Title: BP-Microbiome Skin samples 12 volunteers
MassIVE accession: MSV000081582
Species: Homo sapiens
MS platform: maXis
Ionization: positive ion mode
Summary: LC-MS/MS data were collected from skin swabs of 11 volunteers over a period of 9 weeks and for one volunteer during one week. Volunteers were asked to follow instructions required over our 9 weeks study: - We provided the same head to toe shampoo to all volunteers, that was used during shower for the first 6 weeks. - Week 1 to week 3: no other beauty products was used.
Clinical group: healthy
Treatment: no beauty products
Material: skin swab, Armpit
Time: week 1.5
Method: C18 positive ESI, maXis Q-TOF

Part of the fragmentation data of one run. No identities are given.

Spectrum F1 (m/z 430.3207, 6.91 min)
90.979 15
95.087 15
123.117 12
133.090 19
140.073 15
155.181 13
174.108 16
237.103 13
248.175 13
253.161 14
348.257 16
384.774 17
395.276 12
430.323 100

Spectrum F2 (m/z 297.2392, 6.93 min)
112.032 14
125.131 17
163.123 17
225.936 7
231.096 13
243.218 12
245.244 20
251.812 29
262.098 25
297.243 100

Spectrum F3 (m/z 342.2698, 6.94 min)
133.104 32
183.082 33
205.127 34
231.011 28
232.127 36
250.876 25
277.241 31
302.204 38
316.889 17
342.271 100

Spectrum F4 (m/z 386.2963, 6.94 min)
80.950 98
213.921 58
255.088 96
262.021 69
264.983 62
297.244 100
302.933 60
324.317 42
343.053 46
345.111 63
353.272 94
368.991 81
370.309 62

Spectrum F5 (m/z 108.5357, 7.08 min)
87.003 36
89.963 31
98.511 100

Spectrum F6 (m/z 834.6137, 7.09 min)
96.993 28
133.086 61
177.111 19
197.076 16
239.149 23
288.920 18
538.836 17
550.406 21
704.618 21
719.924 18
731.723 19
796.524 23
832.229 19
834.612 100

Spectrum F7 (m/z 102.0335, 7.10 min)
88.023 100
97.030 30

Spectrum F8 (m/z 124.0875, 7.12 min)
109.035 24
124.087 100

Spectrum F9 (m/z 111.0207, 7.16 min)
79.020 97
88.026 61
99.014 100

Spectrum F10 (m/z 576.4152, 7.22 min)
164.107 15
231.973 12
250.876 9
327.296 11
397.342 18
398.342 9
429.264 10
496.424 12
502.343 9
510.400 11
538.999 12
540.999 10
557.369 9
576.415 100

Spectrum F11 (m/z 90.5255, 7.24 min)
88.025 100
90.524 91

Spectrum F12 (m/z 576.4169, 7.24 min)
217.143 38
223.148 23
277.089 26
325.267 30
350.811 32
372.194 48
380.912 23
397.350 32
398.354 38
443.194 26
446.237 23
448.104 35
542.281 48
576.417 100

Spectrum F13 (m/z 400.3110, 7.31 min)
114.095 25
121.062 25
173.095 20
185.161 23
200.927 17
204.138 17
237.014 22
246.154 22
262.224 23
269.093 22
311.292 28
340.775 20
384.365 22
400.310 100

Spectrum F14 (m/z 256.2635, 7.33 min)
167.865 28
186.188 23
197.836 39
198.102 32
223.903 26
239.158 25
256.267 100

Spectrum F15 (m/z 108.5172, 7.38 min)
86.508 61
98.511 100

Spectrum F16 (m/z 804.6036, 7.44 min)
99.115 23
133.085 52
134.089 30
139.143 26
140.066 23
141.162 26
241.114 24
255.246 27
274.181 27
312.301 24
474.994 23
710.249 28
757.856 27
804.603 100

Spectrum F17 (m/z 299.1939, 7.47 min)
83.080 20
133.088 31
185.091 39
187.117 20
206.197 10
230.863 46
238.215 28
258.158 41
275.156 47
279.912 26
281.144 27
299.195 100

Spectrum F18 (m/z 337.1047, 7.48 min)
152.823 32
175.149 36
229.979 22
237.216 21
244.180 57
259.127 50
265.009 40
269.925 30
297.128 5
311.193 37
320.292 40
329.208 50
335.256 27
337.105 100

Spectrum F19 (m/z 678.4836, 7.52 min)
111.119 13
133.085 18
206.999 11
265.164 12
299.806 13
349.940 12
442.469 12
469.270 15
492.919 13
645.351 12
661.495 11
674.520 12
675.522 14
678.479 100

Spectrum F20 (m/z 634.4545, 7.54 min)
121.105 11
218.099 11
239.149 11
276.804 12
278.898 13
312.846 10
363.247 9
410.309 10
427.272 12
438.177 10
523.079 9
529.116 13
632.539 12
634.457 100

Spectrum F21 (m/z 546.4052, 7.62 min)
98.132 32
120.987 28
191.183 50
231.882 35
268.213 45
307.277 38
319.037 29
321.941 34
352.858 36
407.905 34
449.384 32
477.815 28
513.368 31
546.404 100

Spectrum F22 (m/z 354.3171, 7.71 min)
77.009 47
117.070 100
151.147 46
163.116 50
226.968 52
233.159 52
234.895 41
242.140 49
270.147 50
313.287 51
331.309 64
335.285 39
339.250 50
354.316 42

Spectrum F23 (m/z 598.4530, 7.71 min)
95.086 27
113.131 24
125.100 35
140.068 27
145.132 28
279.191 29
317.668 31
427.351 40
461.193 29
499.109 27
516.237 24
565.409 32
581.458 29
598.461 100

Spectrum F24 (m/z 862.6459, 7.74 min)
89.061 19
120.998 22
133.085 31
167.126 27
177.112 18
180.100 24
203.125 18
313.276 20
338.309 20
387.357 24
450.345 18
763.762 19
819.263 21
862.641 100

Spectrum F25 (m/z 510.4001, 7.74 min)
117.096 46
132.065 42
177.108 36
272.285 35
283.172 44
309.169 35
311.165 36
359.310 46
441.910 38
466.377 52
483.380 35
491.345 42
494.421 60
510.401 100

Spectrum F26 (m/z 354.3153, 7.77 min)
108.981 37
117.960 32
133.060 41
177.133 54
200.113 41
216.926 42
218.928 34
228.150 38
313.286 42
325.242 27
331.202 37
331.309 100
335.161 33
354.314 33

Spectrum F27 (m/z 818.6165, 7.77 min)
133.083 47
183.216 28
211.243 29
221.139 29
226.238 28
227.199 22
244.839 22
313.209 22
325.156 24
483.459 26
516.377 23
575.470 23
654.327 24
818.614 100

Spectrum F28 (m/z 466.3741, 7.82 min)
80.947 42
82.988 45
129.050 41
133.083 96
138.090 43
195.128 44
239.151 49
272.853 41
393.015 38
412.438 45
421.339 61
421.372 100
449.380 82
466.376 75

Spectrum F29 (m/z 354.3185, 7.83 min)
89.040 48
95.016 33
123.113 36
187.999 34
202.008 31
216.923 32
221.074 40
230.091 33
245.234 42
315.274 31
331.213 31
331.303 38
332.310 33
354.313 100

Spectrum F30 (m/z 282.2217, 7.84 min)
82.941 8
151.142 15
155.073 6
168.035 17
196.112 14
210.125 10
237.103 15
242.249 15
243.116 2
247.234 2
261.880 12
282.223 100

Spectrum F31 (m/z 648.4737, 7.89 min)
183.079 20
191.089 24
270.089 22
301.205 47
308.223 20
334.154 27
337.119 20
364.203 24
367.199 22
369.220 21
390.214 22
584.029 34
645.509 24
648.474 100

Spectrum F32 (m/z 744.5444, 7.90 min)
173.089 76
193.134 90
262.955 85
287.179 73
305.173 73
310.292 80
323.230 93
432.280 100
537.343 91
612.870 95
713.884 81
731.176 88
741.430 93
742.437 93

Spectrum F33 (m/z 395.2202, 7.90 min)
96.048 40
128.000 44
173.008 37
174.991 35
179.983 41
189.006 59
193.026 37
315.172 39
347.197 36
351.187 34
361.333 42
367.205 97
369.196 36
372.207 100

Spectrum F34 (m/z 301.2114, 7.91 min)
134.085 41
137.064 41
141.129 39
203.990 36
210.885 53
233.010 45
233.119 33
241.241 42
244.880 34
258.254 46
276.262 29
279.909 30
299.150 41
301.214 100

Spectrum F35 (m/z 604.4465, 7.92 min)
133.081 34
173.134 39
211.040 33
230.872 34
254.146 45
287.125 39
293.813 45
340.239 46
345.274 34
504.877 42
556.937 31
582.833 31
601.988 33
604.449 100

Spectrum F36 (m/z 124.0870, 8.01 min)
100.023 57
124.086 100

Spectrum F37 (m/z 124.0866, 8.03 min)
123.014 20
123.966 28
124.037 23
124.087 100
124.107 39

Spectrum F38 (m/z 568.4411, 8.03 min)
97.067 39
109.917 33
143.108 29
261.217 29
265.251 56
283.174 33
283.260 49
295.250 29
295.694 39
327.073 27
485.390 37
549.233 29
550.995 28
568.441 100

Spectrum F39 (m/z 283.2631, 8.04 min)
85.101 58
90.977 82
95.087 99
107.084 60
111.092 68
135.116 65
143.107 100
153.128 63
177.165 67
185.153 75
214.189 71
247.245 100
265.254 97
283.266 99

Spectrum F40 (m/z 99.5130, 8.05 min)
98.010 100

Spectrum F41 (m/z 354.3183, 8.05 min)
96.089 25
169.119 17
184.889 24
216.923 23
218.931 17
226.948 23
236.932 27
313.286 17
325.927 17
331.307 61
332.298 34
349.312 19
354.318 100

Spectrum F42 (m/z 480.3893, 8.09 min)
97.101 53
113.127 59
153.098 53
184.894 65
203.080 59
242.840 57
315.221 52
333.224 64
435.363 90
435.398 63
436.373 100
459.977 67
463.389 64
480.383 85

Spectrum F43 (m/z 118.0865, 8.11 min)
76.035 15
118.087 100

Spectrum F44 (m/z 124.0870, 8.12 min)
123.092 16
123.878 11
124.037 16
124.087 100
124.112 4

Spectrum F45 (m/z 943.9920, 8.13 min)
80.951 50
226.947 38
255.234 35
377.243 34
416.822 32
430.917 32
484.368 36
496.355 32
897.551 49
899.619 38
900.710 38
923.609 34
942.006 59
943.991 100

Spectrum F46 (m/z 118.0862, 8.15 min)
82.330 14
82.802 39
104.939 44
118.089 100

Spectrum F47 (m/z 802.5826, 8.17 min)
133.090 79
233.037 94
267.101 66
282.172 77
320.947 77
321.870 83
365.217 73
435.323 100
462.680 83
488.850 61
523.735 66
574.631 89
660.310 66
668.864 64

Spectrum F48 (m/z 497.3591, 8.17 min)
89.049 88
109.098 74
125.037 95
158.965 80
163.901 78
167.095 88
226.949 84
242.849 64
322.816 79
381.290 63
439.323 58
444.806 70
479.393 67
495.576 100

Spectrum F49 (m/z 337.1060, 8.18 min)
113.987 4
139.143 42
162.910 28
176.990 33
182.888 33
202.955 43
208.984 28
319.282 29
337.108 100

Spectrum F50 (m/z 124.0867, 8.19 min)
91.977 18
124.086 100

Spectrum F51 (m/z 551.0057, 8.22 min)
115.072 39
184.892 46
257.153 45
294.980 46
347.787 38
393.240 37
425.893 39
507.749 54
528.472 58
530.984 44
536.990 100
537.421 39
537.997 42
549.461 43

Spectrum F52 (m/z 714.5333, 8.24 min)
77.938 49
125.097 50
177.114 49
205.099 33
232.919 46
253.142 49
256.280 43
385.173 33
397.247 51
459.291 55
506.786 52
681.431 45
681.483 44
714.531 100

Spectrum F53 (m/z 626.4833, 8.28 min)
117.094 11
125.035 9
283.183 9
285.813 9
294.884 11
425.348 9
492.779 9
581.461 15
609.485 10
610.493 10
623.020 11
623.755 9
624.664 9
626.482 100

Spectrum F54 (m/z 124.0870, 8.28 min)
121.633 30
124.088 100

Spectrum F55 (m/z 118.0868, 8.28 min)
111.368 8
118.085 100

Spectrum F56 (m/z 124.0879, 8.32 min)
82.155 5
124.086 100

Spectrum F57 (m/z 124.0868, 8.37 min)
107.066 16
124.086 100

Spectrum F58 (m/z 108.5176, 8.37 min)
91.503 45
98.015 100
98.132 28
99.527 64
108.517 50

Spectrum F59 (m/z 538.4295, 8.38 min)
133.088 33
205.107 26
206.899 28
263.016 30
283.191 35
285.185 49
311.929 33
330.859 25
449.400 36
482.362 38
493.412 26
521.415 34
523.425 26
538.433 100

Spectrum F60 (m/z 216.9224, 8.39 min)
80.949 50
90.977 100
111.117 46
151.942 27
199.192 41

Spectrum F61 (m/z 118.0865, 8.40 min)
96.516 24
112.964 17
118.087 100

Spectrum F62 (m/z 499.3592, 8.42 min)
115.074 52
136.069 46
158.969 52
169.036 53
266.993 53
293.217 62
349.821 56
368.815 42
383.341 48
415.885 51
475.076 47
475.557 55
482.371 43
499.355 100

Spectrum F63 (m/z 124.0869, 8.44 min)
124.086 100
124.112 12

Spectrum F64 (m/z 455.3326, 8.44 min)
143.072 16
184.888 8
222.154 12
233.022 19
255.885 13
285.810 11
316.793 12
316.882 9
321.107 14
364.081 15
432.813 11
453.358 11
453.502 11
455.336 100

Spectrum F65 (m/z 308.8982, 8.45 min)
80.945 43
138.099 43
151.012 50
158.966 48
184.893 100
237.048 38
242.849 50
247.100 36
250.175 37
256.869 44
261.111 42
276.874 54
279.164 44
293.210 40

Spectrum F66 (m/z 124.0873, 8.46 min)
123.094 16
123.966 18
124.044 15
124.089 100

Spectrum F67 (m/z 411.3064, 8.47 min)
85.102 20
90.983 22
98.919 27
162.905 16
184.889 17
218.928 26
294.130 32
298.033 20
351.806 17
367.927 18
394.402 41
403.397 25
405.103 26
411.307 100

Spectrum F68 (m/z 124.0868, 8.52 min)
123.088 18
123.968 16
124.038 13
124.088 100

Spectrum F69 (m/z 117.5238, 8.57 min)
88.708 24
98.963 100

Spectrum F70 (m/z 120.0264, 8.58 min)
95.018 76
106.110 76
111.025 100

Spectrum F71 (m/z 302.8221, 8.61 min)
80.947 30
116.969 38
162.909 100
189.151 30
215.885 41
233.900 29
251.923 55
256.891 37
261.903 35
279.849 48
279.910 38
284.812 49
289.167 47
301.151 30

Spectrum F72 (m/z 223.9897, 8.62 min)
103.942 20
112.055 28
114.955 24
153.955 21
155.970 20
156.982 31
157.987 34
162.119 22
179.980 28
184.984 27
200.975 100
202.005 31
223.986 30

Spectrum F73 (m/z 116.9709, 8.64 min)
115.961 95
116.978 100

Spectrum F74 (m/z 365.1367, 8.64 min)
80.950 93
108.998 84
114.091 82
140.071 65
140.971 55
152.182 96
184.892 100
240.118 57
245.231 89
252.873 59
255.161 65
276.807 50

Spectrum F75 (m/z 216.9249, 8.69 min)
80.947 76
133.931 100
157.828 10
172.951 76

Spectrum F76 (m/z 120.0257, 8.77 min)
101.010 100
109.019 94
110.019 46
114.980 52

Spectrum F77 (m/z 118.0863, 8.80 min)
118.087 100
118.122 44

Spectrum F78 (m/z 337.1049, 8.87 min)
184.888 27
190.899 32
209.173 32
218.866 26
252.876 26
270.857 36
295.916 20
314.854 37
335.194 22
337.103 100

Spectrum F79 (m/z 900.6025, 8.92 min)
168.040 23
184.896 18
206.893 19
275.202 20
283.257 19
424.311 19
435.061 18
451.349 19
487.290 20
565.394 19
645.634 18
728.618 22
775.286 18
900.604 100

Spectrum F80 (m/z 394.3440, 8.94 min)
135.166 23
158.963 21
159.962 22
179.005 21
184.888 25
228.925 23
278.901 21
301.195 22
322.249 54
323.270 23
324.808 27
346.786 19
378.332 46
394.344 100

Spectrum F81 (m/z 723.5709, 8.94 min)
115.074 26
151.012 26
189.909 31
219.837 29
243.128 24
269.243 30
284.822 26
482.846 27
502.815 27
537.600 30
571.542 27
657.656 28
721.477 38
723.580 100

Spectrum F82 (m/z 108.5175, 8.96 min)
92.049 63
95.509 100

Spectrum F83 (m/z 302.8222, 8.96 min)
104.009 43
113.059 50
119.003 48
162.906 100
170.811 23
171.159 23
199.231 23
228.901 36
230.872 41
253.896 23
255.952 31
260.899 40
261.905 38
301.151 47

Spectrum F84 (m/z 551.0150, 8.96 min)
95.012 62
117.962 61
180.878 42
184.897 47
214.881 52
227.232 46
254.948 55
263.233 100
280.261 56
281.269 54
382.793 42
398.294 70
513.260 43
537.988 43

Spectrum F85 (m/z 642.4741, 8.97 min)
80.947 100
184.894 46
206.891 46
220.838 52
284.900 41
285.813 75
335.314 46
357.154 68
443.303 44
474.319 58
579.311 42
616.774 56
640.936 50
642.469 54

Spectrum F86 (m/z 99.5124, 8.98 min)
80.524 9
88.004 81
97.007 100
99.510 57

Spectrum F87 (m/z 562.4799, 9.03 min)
158.963 100
162.905 57
185.148 75
185.891 56
241.037 45
248.871 51
389.064 59
396.768 49
425.729 47
513.850 74
547.515 50
548.301 53
560.379 50
560.518 44

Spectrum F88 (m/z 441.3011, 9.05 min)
80.945 45
97.063 56
162.913 62
168.040 58
189.165 54
207.180 100
211.081 65
226.950 43
258.107 47
306.887 48
342.811 50
394.719 45
394.759 43
432.288 65

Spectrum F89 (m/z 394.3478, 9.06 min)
99.117 24
150.029 36
158.958 34
159.116 30
167.908 27
184.886 24
217.122 24
226.944 23
250.159 36
254.907 28
322.258 37
336.268 35
342.796 26
394.347 100

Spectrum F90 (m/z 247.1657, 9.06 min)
80.951 32
124.087 100
124.986 23
148.083 41
175.976 64
178.995 41
183.176 35
188.111 48
219.133 37

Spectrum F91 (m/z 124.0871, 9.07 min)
123.093 7
123.966 15
124.032 7
124.087 100
